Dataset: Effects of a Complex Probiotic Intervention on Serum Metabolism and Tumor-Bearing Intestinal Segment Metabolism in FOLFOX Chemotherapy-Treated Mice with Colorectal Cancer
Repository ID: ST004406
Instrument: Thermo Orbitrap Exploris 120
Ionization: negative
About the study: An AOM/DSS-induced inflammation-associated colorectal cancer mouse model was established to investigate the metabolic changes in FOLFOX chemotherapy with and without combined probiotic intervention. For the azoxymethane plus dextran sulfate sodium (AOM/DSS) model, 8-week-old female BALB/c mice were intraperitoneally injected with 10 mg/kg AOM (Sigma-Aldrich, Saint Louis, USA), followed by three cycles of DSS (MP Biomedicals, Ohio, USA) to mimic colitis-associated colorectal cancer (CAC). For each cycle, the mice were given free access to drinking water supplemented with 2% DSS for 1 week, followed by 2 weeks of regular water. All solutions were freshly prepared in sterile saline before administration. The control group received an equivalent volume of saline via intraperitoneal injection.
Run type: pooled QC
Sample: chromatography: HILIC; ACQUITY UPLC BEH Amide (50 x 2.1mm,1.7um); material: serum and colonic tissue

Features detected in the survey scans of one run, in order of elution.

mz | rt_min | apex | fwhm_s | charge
82.029 | 2.66 | 5.2e4 | 6 | -
256.076 | 2.66 | 3.8e4 | 3 | -
158.045 | 2.66 | 3.6e4 | 5 | -
289.079 | 2.66 | 3.5e4 | 10 | -
130.050 | 2.66 | 3.0e4 | 5 | -
207.050 | 2.66 | 3.0e4 | 4 | -
485.067 | 2.66 | 2.8e4 | 7 | -
397.114 | 2.67 | 4.0e5 | 5 | -
635.282 | 2.67 | 3.0e5 | 3 | -
336.134 | 2.67 | 1.2e5 | 3 | -
188.092 | 2.67 | 6.6e4 | 6 | -
354.102 | 2.67 | 5.4e4 | 7 | -
255.246 | 2.67 | 3.3e4 | 3 | -
245.042 | 2.68 | 2.6e5 | 6 | 1
146.045 | 2.68 | 1.5e5 | 3 | -
219.977 | 2.68 | 7.2e4 | 5 | -
303.070 | 2.68 | 4.9e4 | 2 | -
229.007 | 2.70 | 7.3e4 | 5 | -
332.153 | 2.70 | 5.2e4 | 3 | -
255.046 | 2.70 | 3.2e4 | 3 | -
274.051 | 2.70 | 2.9e4 | 3 | -
272.061 | 2.71 | 9.8e5 | 5 | 1
341.082 | 2.71 | 8.5e5 | 12 | -
299.072 | 2.71 | 4.2e5 | 5 | 1
181.047 | 2.71 | 3.3e5 | 3 | -
244.043 | 2.71 | 1.8e5 | 3 | -
254.014 | 2.71 | 1.5e5 | 6 | -
326.091 | 2.71 | 1.4e5 | 5 | 1
311.222 | 2.71 | 6.9e4 | 3 | -
330.031 | 2.71 | 5.5e4 | 4 | -
435.252 | 2.71 | 4.4e4 | 8 | -
138.042 | 2.71 | 3.2e4 | 3 | -
409.235 | 2.72 | 9.4e4 | 10 | -
119.947 | 2.72 | 4.0e4 | 8 | -
148.970 | 2.72 | 3.8e4 | 3 | -
343.087 | 2.72 | 2.7e4 | 3 | -
235.953 | 2.72 | 2.6e4 | 3 | -
433.235 | 2.73 | 4.3e5 | 10 | 1
330.137 | 2.73 | 5.6e4 | 3 | -
303.094 | 2.73 | 5.0e4 | 5 | -
225.926 | 2.73 | 4.5e4 | 4 | -
359.149 | 2.73 | 4.1e4 | 2 | -
135.894 | 2.73 | 2.6e4 | 4 | -
209.948 | 2.74 | 9.1e5 | 3 | 1
194.905 | 2.74 | 9.1e4 | 4 | -
136.891 | 2.74 | 8.7e4 | 4 | -
204.013 | 2.74 | 5.4e4 | 5 | -
165.005 | 2.75 | 1.6e6 | 4 | 1
387.052 | 2.75 | 1.3e6 | 3 | 1
116.035 | 2.75 | 1.3e6 | 3 | 1
267.008 | 2.75 | 7.1e5 | 4 | 1
403.026 | 2.75 | 7.1e5 | 3 | 1
608.046 | 2.75 | 4.8e5 | 3 | 1
592.072 | 2.75 | 4.5e5 | 3 | -
488.003 | 2.75 | 2.9e5 | 3 | 1
235.973 | 2.75 | 2.8e5 | 44 | -
134.894 | 2.75 | 2.7e5 | 4 | -
472.029 | 2.75 | 2.6e5 | 3 | -
160.061 | 2.75 | 2.2e5 | 7 | -
299.967 | 2.75 | 2.0e5 | 3 | -
397.114 | 2.75 | 1.9e5 | 3 | -
74.024 | 2.75 | 1.7e5 | 3 | -
624.020 | 2.75 | 1.2e5 | 3 | -
282.982 | 2.75 | 1.1e5 | 3 | -
463.038 | 2.75 | 8.7e4 | 3 | -
445.131 | 2.75 | 8.7e4 | 3 | -
797.093 | 2.75 | 8.2e4 | 3 | -
227.128 | 2.75 | 8.1e4 | 5 | -
469.054 | 2.75 | 7.3e4 | 3 | -
396.118 | 2.75 | 5.4e4 | 4 | -
460.984 | 2.75 | 4.6e4 | 3 | -
369.120 | 2.77 | 1.5e6 | 3 | 1
181.071 | 2.77 | 1.0e6 | 5 | 1
244.066 | 2.77 | 6.1e5 | 3 | -
217.047 | 2.77 | 5.1e5 | 4 | -
368.123 | 2.77 | 4.0e5 | 3 | -
277.072 | 2.77 | 3.3e5 | 3 | -
259.012 | 2.77 | 2.3e5 | 4 | -
219.045 | 2.77 | 1.6e5 | 3 | -
461.126 | 2.77 | 1.1e5 | 5 | -
276.076 | 2.77 | 7.7e4 | 2 | -
409.033 | 2.77 | 6.1e4 | 3 | -
349.050 | 2.77 | 6.0e4 | 5 | -
324.043 | 2.77 | 5.7e4 | 3 | -
425.008 | 2.77 | 5.7e4 | 3 | -
485.028 | 2.77 | 5.4e4 | 5 | -
239.989 | 2.77 | 5.1e4 | 3 | -
545.040 | 2.77 | 4.9e4 | 3 | -
98.024 | 2.78 | 1.1e6 | 9 | -
229.118 | 2.78 | 3.5e5 | 3 | -
235.081 | 2.78 | 2.8e5 | 4 | -
234.975 | 2.78 | 2.6e5 | 46 | -
340.020 | 2.78 | 2.3e5 | 5 | -
203.022 | 2.78 | 2.2e5 | 36 | -
142.050 | 2.78 | 1.9e5 | 4 | -
144.066 | 2.78 | 1.7e5 | 3 | -
264.034 | 2.78 | 1.6e5 | 5 | -
259.129 | 2.78 | 1.1e5 | 3 | -
395.116 | 2.78 | 5.1e4 | 5 | -
279.929 | 2.78 | 4.4e4 | 3 | -
179.020 | 2.79 | 7.4e5 | 3 | -
296.097 | 2.79 | 2.4e5 | 3 | -
339.091 | 2.79 | 1.4e5 | 4 | -
422.023 | 2.79 | 1.0e5 | 3 | -
220.995 | 2.79 | 9.4e4 | 18 | -
270.251 | 2.79 | 6.1e4 | 9 | -
111.031 | 2.79 | 5.9e4 | 5 | -
205.028 | 2.79 | 5.7e4 | 8 | -
140.023 | 2.79 | 5.2e4 | 4 | -
126.904 | 2.79 | 5.2e4 | 6 | -
437.996 | 2.79 | 4.5e4 | 3 | -
310.149 | 2.80 | 1.3e6 | 5 | 1
243.098 | 2.80 | 6.7e5 | 3 | -
96.020 | 2.80 | 6.2e5 | 5 | -
183.028 | 2.80 | 5.5e5 | 5 | -
130.050 | 2.80 | 5.0e5 | 3 | -
193.034 | 2.80 | 4.4e5 | 11 | -
283.097 | 2.80 | 3.1e5 | 5 | -
73.029 | 2.80 | 3.1e5 | 3 | -
169.061 | 2.80 | 2.9e5 | 6 | -
311.060 | 2.80 | 2.5e5 | 5 | -
225.061 | 2.80 | 2.4e5 | 5 | -
99.008 | 2.80 | 2.4e5 | 9 | -
310.113 | 2.80 | 2.2e5 | 3 | -
156.052 | 2.80 | 1.8e5 | 5 | -
383.144 | 2.80 | 1.5e5 | 4 | -
313.168 | 2.80 | 1.4e5 | 5 | -
463.092 | 2.80 | 1.4e5 | 5 | -
127.026 | 2.80 | 1.4e5 | 4 | -
241.081 | 2.80 | 1.3e5 | 6 | -
226.057 | 2.80 | 1.3e5 | 3 | -
299.097 | 2.80 | 1.2e5 | 4 | -
151.006 | 2.80 | 1.2e5 | 5 | -
245.059 | 2.80 | 1.1e5 | 11 | -
222.061 | 2.80 | 1.1e5 | 10 | -
352.124 | 2.80 | 9.8e4 | 6 | -
422.114 | 2.80 | 9.2e4 | 4 | -
196.061 | 2.80 | 9.0e4 | 3 | -
246.074 | 2.80 | 8.0e4 | 5 | -
343.069 | 2.80 | 7.9e4 | 4 | -
163.006 | 2.80 | 7.9e4 | 4 | -
101.028 | 2.80 | 7.2e4 | 3 | -
264.071 | 2.80 | 7.1e4 | 4 | -
161.008 | 2.80 | 6.8e4 | 7 | -
114.019 | 2.80 | 6.7e4 | 9 | -
127.897 | 2.80 | 6.5e4 | 26 | -
251.095 | 2.80 | 6.5e4 | 11 | -
133.050 | 2.80 | 5.3e4 | 5 | -
344.134 | 2.81 | 1.9e6 | 4 | 1
359.118 | 2.81 | 1.9e6 | 4 | 1
201.025 | 2.81 | 1.5e6 | 34 | -
85.029 | 2.81 | 1.4e6 | 5 | 1
324.092 | 2.81 | 1.0e6 | 5 | 1
278.087 | 2.81 | 7.9e5 | 5 | 1
82.029 | 2.81 | 6.1e5 | 6 | -
267.082 | 2.81 | 5.9e5 | 3 | -
129.030 | 2.81 | 5.9e5 | 5 | -
125.024 | 2.81 | 5.8e5 | 8 | -
309.092 | 2.81 | 5.5e5 | 5 | 1
191.019 | 2.81 | 4.0e5 | 11 | -
117.019 | 2.81 | 3.9e5 | 11 | -
87.020 | 2.81 | 3.8e5 | 5 | -
281.087 | 2.81 | 3.4e5 | 5 | -
179.066 | 2.81 | 3.2e5 | 5 | -
473.237 | 2.81 | 2.8e5 | 5 | -
129.019 | 2.81 | 2.8e5 | 11 | -
179.047 | 2.81 | 2.5e5 | 5 | -
285.100 | 2.81 | 2.4e5 | 5 | -
268.066 | 2.81 | 2.4e5 | 4 | -
283.028 | 2.81 | 2.4e5 | 5 | -
253.055 | 2.81 | 2.3e5 | 5 | -
179.045 | 2.81 | 2.2e5 | 6 | -
285.070 | 2.81 | 2.2e5 | 3 | -
283.067 | 2.81 | 2.2e5 | 7 | -
321.066 | 2.81 | 2.1e5 | 5 | -
208.028 | 2.81 | 1.9e5 | 5 | -
130.998 | 2.81 | 1.9e5 | 5 | -
86.024 | 2.81 | 1.8e5 | 4 | -
325.160 | 2.81 | 1.6e5 | 3 | -
88.040 | 2.81 | 1.5e5 | 15 | -
72.993 | 2.81 | 1.4e5 | 4 | -
122.975 | 2.81 | 1.4e5 | 11 | -
229.144 | 2.81 | 1.3e5 | 4 | -
115.028 | 2.81 | 1.2e5 | 3 | -
240.098 | 2.81 | 1.1e5 | 7 | -
396.982 | 2.81 | 1.1e5 | 4 | -
362.094 | 2.81 | 1.1e5 | 3 | -
112.015 | 2.81 | 1.1e5 | 5 | -
381.007 | 2.81 | 1.0e5 | 5 | -
102.019 | 2.81 | 1.0e5 | 4 | -
261.045 | 2.81 | 1.0e5 | 4 | -
349.124 | 2.81 | 1.0e5 | 10 | -
282.082 | 2.81 | 9.6e4 | 3 | -
335.108 | 2.81 | 9.4e4 | 7 | -
366.138 | 2.81 | 9.1e4 | 5 | -
308.097 | 2.81 | 8.9e4 | 3 | -
223.019 | 2.81 | 8.3e4 | 5 | -
463.326 | 2.81 | 7.8e4 | 3 | -
135.029 | 2.81 | 7.7e4 | 3 | -
282.100 | 2.81 | 7.3e4 | 7 | -
175.952 | 2.81 | 7.0e4 | 3 | -
423.122 | 2.81 | 6.8e4 | 2 | -
305.010 | 2.81 | 6.6e4 | 3 | -
163.060 | 2.81 | 6.6e4 | 5 | -
249.024 | 2.81 | 6.6e4 | 3 | -
261.058 | 2.81 | 6.0e4 | 4 | -
335.133 | 2.81 | 5.9e4 | 5 | -
238.993 | 2.81 | 5.8e4 | 3 | -
325.182 | 2.81 | 5.4e4 | 5 | -
258.981 | 2.81 | 5.2e4 | 4 | -
262.092 | 2.81 | 4.7e4 | 4 | -
231.035 | 2.81 | 4.5e4 | 5 | -
395.095 | 2.81 | 4.0e4 | 3 | -
546.170 | 2.82 | 1.0e6 | 5 | -
299.005 | 2.82 | 2.6e5 | 5 | -
367.135 | 2.82 | 2.5e5 | 5 | -
172.061 | 2.82 | 2.1e5 | 14 | -
179.064 | 2.82 | 2.0e5 | 5 | -
147.029 | 2.82 | 1.8e5 | 11 | -
243.134 | 2.82 | 1.8e5 | 3 | -
115.003 | 2.82 | 1.8e5 | 10 | -
82.954 | 2.82 | 1.5e5 | 14 | -
307.083 | 2.82 | 1.4e5 | 4 | -
265.068 | 2.82 | 1.3e5 | 5 | -
292.084 | 2.82 | 1.3e5 | 3 | -
174.992 | 2.82 | 1.2e5 | 12 | -
424.030 | 2.82 | 1.2e5 | 9 | -
243.048 | 2.82 | 1.1e5 | 11 | -
401.074 | 2.82 | 1.1e5 | 3 | -
321.079 | 2.82 | 9.7e4 | 5 | -
478.984 | 2.82 | 9.5e4 | 3 | -
119.017 | 2.82 | 9.3e4 | 22 | -
163.024 | 2.82 | 8.8e4 | 11 | -
293.048 | 2.82 | 8.6e4 | 9 | -
297.081 | 2.82 | 8.5e4 | 5 | -
316.060 | 2.82 | 8.1e4 | 5 | -
192.028 | 2.82 | 8.0e4 | 5 | -
298.993 | 2.82 | 7.9e4 | 4 | -
435.295 | 2.82 | 7.4e4 | 9 | -
385.114 | 2.82 | 7.2e4 | 4 | -
306.085 | 2.82 | 6.5e4 | 4 | -
231.977 | 2.82 | 5.8e4 | 28 | -
88.012 | 2.82 | 5.7e4 | 8 | -
277.032 | 2.82 | 5.5e4 | 3 | -
153.016 | 2.82 | 5.4e4 | 4 | -
186.076 | 2.82 | 4.4e4 | 5 | -
368.018 | 2.82 | 3.7e4 | 4 | -
244.055 | 2.83 | 7.3e5 | 5 | -
105.037 | 2.83 | 4.0e5 | 14 | -
254.015 | 2.83 | 2.7e5 | 3 | -
155.045 | 2.83 | 2.3e5 | 11 | -
150.039 | 2.83 | 2.0e5 | 3 | -
173.056 | 2.83 | 1.9e5 | 10 | -
235.118 | 2.83 | 1.7e5 | 3 | -
134.865 | 2.83 | 1.4e5 | 14 | -
260.076 | 2.83 | 1.3e5 | 5 | -
342.086 | 2.83 | 1.1e5 | 12 | -
367.143 | 2.83 | 1.1e5 | 7 | -
158.938 | 2.83 | 8.0e4 | 9 | -
402.088 | 2.83 | 5.8e4 | 13 | -
90.009 | 2.83 | 5.3e4 | 7 | -
191.055 | 2.83 | 5.3e4 | 4 | -
103.003 | 2.84 | 3.4e5 | 6 | -
179.107 | 2.84 | 2.7e5 | 3 | -
223.096 | 2.84 | 2.6e5 | 3 | -
202.025 | 2.84 | 2.2e5 | 25 | 1
155.001 | 2.84 | 2.1e5 | 34 | -
157.025 | 2.84 | 1.7e5 | 3 | -
219.076 | 2.84 | 9.5e4 | 4 | -
100.040 | 2.84 | 7.6e4 | 5 | -
267.072 | 2.84 | 7.2e4 | 9 | -
218.039 | 2.84 | 5.2e4 | 5 | -
177.990 | 2.84 | 3.8e4 | 6 | -
79.957 | 2.85 | 1.3e6 | 2 | -
225.087 | 2.85 | 2.4e5 | 3 | -
281.066 | 2.85 | 2.2e5 | 3 | -
304.235 | 2.85 | 1.6e5 | 36 | -
305.247 | 2.85 | 1.1e5 | 63 | -
212.034 | 2.85 | 7.1e4 | 6 | -
278.980 | 2.87 | 1.2e6 | 5 | 1
137.035 | 2.87 | 8.6e5 | 3 | -
215.103 | 2.87 | 6.1e5 | 3 | -
387.106 | 2.87 | 2.6e5 | 6 | -
662.017 | 2.87 | 1.8e5 | 4 | -
112.051 | 2.87 | 1.2e5 | 39 | -
398.001 | 2.87 | 1.1e5 | 4 | -
914.043 | 2.87 | 1.0e5 | 3 | -
307.045 | 2.87 | 8.6e4 | 6 | -
379.067 | 2.87 | 7.8e4 | 8 | -
248.059 | 2.87 | 7.5e4 | 6 | -
788.033 | 2.87 | 6.6e4 | 3 | -
381.083 | 2.87 | 6.5e4 | 5 | -
483.998 | 2.87 | 6.3e4 | 3 | -
664.014 | 2.87 | 5.1e4 | 3 | -
999.106 | 2.88 | 2.0e6 | 3 | 1
1124.120 | 2.88 | 1.4e6 | 3 | -
415.144 | 2.88 | 9.2e5 | 3 | 1
1063.112 | 2.88 | 3.5e5 | 3 | -
374.035 | 2.88 | 3.4e5 | 3 | -
306.074 | 2.88 | 2.9e5 | 6 | -
1021.085 | 2.88 | 2.7e5 | 3 | -
423.130 | 2.88 | 1.9e5 | 3 | -
1146.098 | 2.88 | 1.9e5 | 3 | -
430.953 | 2.88 | 1.4e5 | 4 | -
81.953 | 2.88 | 1.4e5 | 5 | -
1023.084 | 2.88 | 1.1e5 | 3 | -
142.014 | 2.88 | 5.7e4 | 11 | -
239.060 | 2.88 | 4.3e4 | 11 | -
125.006 | 2.89 | 1.4e6 | 5 | -
125.004 | 2.89 | 6.4e5 | 5 | -
199.072 | 2.89 | 2.9e5 | 10 | -
338.011 | 2.89 | 2.7e5 | 5 | -
912.045 | 2.89 | 2.0e5 | 3 | -
253.107 | 2.89 | 1.6e5 | 3 | -
474.108 | 2.89 | 1.5e5 | 3 | -
898.068 | 2.89 | 1.2e5 | 3 | -
1162.074 | 2.89 | 9.1e4 | 3 | -
223.932 | 2.89 | 8.9e4 | 3 | -
276.986 | 2.89 | 8.8e4 | 4 | -
165.040 | 2.89 | 7.5e4 | 14 | -
329.247 | 2.89 | 6.1e4 | 10 | -
642.090 | 2.89 | 5.9e4 | 66 | -
492.118 | 2.90 | 7.9e5 | 5 | 1
286.059 | 2.90 | 7.1e5 | 5 | -
771.058 | 2.90 | 3.9e5 | 4 | 1
411.982 | 2.90 | 3.8e5 | 5 | -
665.163 | 2.90 | 3.3e5 | 2 | -
896.073 | 2.90 | 3.2e5 | 3 | -
537.004 | 2.90 | 2.9e5 | 5 | -
646.046 | 2.90 | 2.7e5 | 4 | -
127.006 | 2.90 | 2.6e5 | 5 | -
787.030 | 2.90 | 2.3e5 | 3 | -
166.028 | 2.90 | 2.2e5 | 3 | -
1037.056 | 2.90 | 1.8e5 | 3 | -
242.077 | 2.90 | 1.7e5 | 4 | -
75.008 | 2.90 | 1.7e5 | 18 | -
267.232 | 2.90 | 1.5e5 | 24 | -
429.954 | 2.90 | 1.3e5 | 4 | -
94.980 | 2.90 | 1.2e5 | 13 | -
523.027 | 2.90 | 9.4e4 | 5 | -
128.007 | 2.90 | 8.2e4 | 4 | -
486.997 | 2.90 | 6.9e4 | 9 | -
1029.071 | 2.90 | 6.8e4 | 3 | -
357.109 | 2.90 | 6.3e4 | 5 | -
87.008 | 2.91 | 1.5e6 | 9 | -
181.028 | 2.91 | 1.3e6 | 3 | -
332.078 | 2.91 | 1.1e6 | 3 | 2
403.101 | 2.91 | 1.1e6 | 7 | 1
211.039 | 2.91 | 5.0e5 | 3 | -
555.153 | 2.91 | 2.9e5 | 7 | 1
181.000 | 2.91 | 2.0e5 | 7 | -
266.018 | 2.91 | 2.0e5 | 6 | -
491.122 | 2.91 | 1.9e5 | 5 | -
809.012 | 2.91 | 1.8e5 | 2 | -
227.128 | 2.91 | 1.8e5 | 3 | -
554.156 | 2.91 | 1.5e5 | 7 | -
331.011 | 2.91 | 1.5e5 | 5 | -
543.013 | 2.91 | 1.2e5 | 2 | -
459.295 | 2.91 | 8.9e4 | 3 | -
117.928 | 2.91 | 6.9e4 | 10 | -
188.055 | 2.91 | 5.2e4 | 5 | -
85.029 | 2.92 | 1.7e6 | 4 | 1
359.118 | 2.92 | 1.1e6 | 3 | -
286.977 | 2.92 | 9.2e5 | 3 | -
95.013 | 2.92 | 8.9e5 | 10 | -
326.108 | 2.92 | 8.2e5 | 4 | -
221.066 | 2.92 | 6.4e5 | 11 | 1
281.995 | 2.92 | 5.9e5 | 7 | -
206.010 | 2.92 | 5.8e5 | 3 | -
116.928 | 2.92 | 5.7e5 | 5 | -
484.132 | 2.92 | 5.2e5 | 3 | -
83.013 | 2.92 | 5.0e5 | 9 | -
73.029 | 2.92 | 4.1e5 | 9 | -
105.019 | 2.92 | 4.0e5 | 2 | -
116.035 | 2.92 | 2.9e5 | 3 | -
97.029 | 2.92 | 2.9e5 | 5 | -
364.090 | 2.92 | 2.3e5 | 7 | -
417.999 | 2.92 | 2.2e5 | 3 | -
88.004 | 2.92 | 2.2e5 | 3 | -
115.040 | 2.92 | 2.0e5 | 11 | -
272.999 | 2.92 | 2.0e5 | 3 | -
433.973 | 2.92 | 1.9e5 | 5 | -
205.052 | 2.92 | 1.8e5 | 3 | -
150.048 | 2.92 | 1.8e5 | 3 | -
255.071 | 2.92 | 1.6e5 | 3 | -
99.045 | 2.92 | 1.6e5 | 5 | -
210.016 | 2.92 | 1.5e5 | 11 | -
221.983 | 2.92 | 1.4e5 | 5 | -
309.064 | 2.92 | 1.4e5 | 3 | -
493.984 | 2.92 | 1.4e5 | 3 | -
333.057 | 2.92 | 1.3e5 | 2 | -
261.045 | 2.92 | 1.3e5 | 3 | -
288.973 | 2.92 | 1.2e5 | 5 | -
190.071 | 2.92 | 9.9e4 | 2 | -
166.017 | 2.92 | 9.1e4 | 5 | -
464.106 | 2.92 | 9.0e4 | 6 | -
405.150 | 2.92 | 5.6e4 | 5 | -
110.024 | 2.92 | 5.3e4 | 12 | -
546.170 | 2.93 | 8.1e5 | 4 | -
139.026 | 2.93 | 6.4e5 | 4 | -
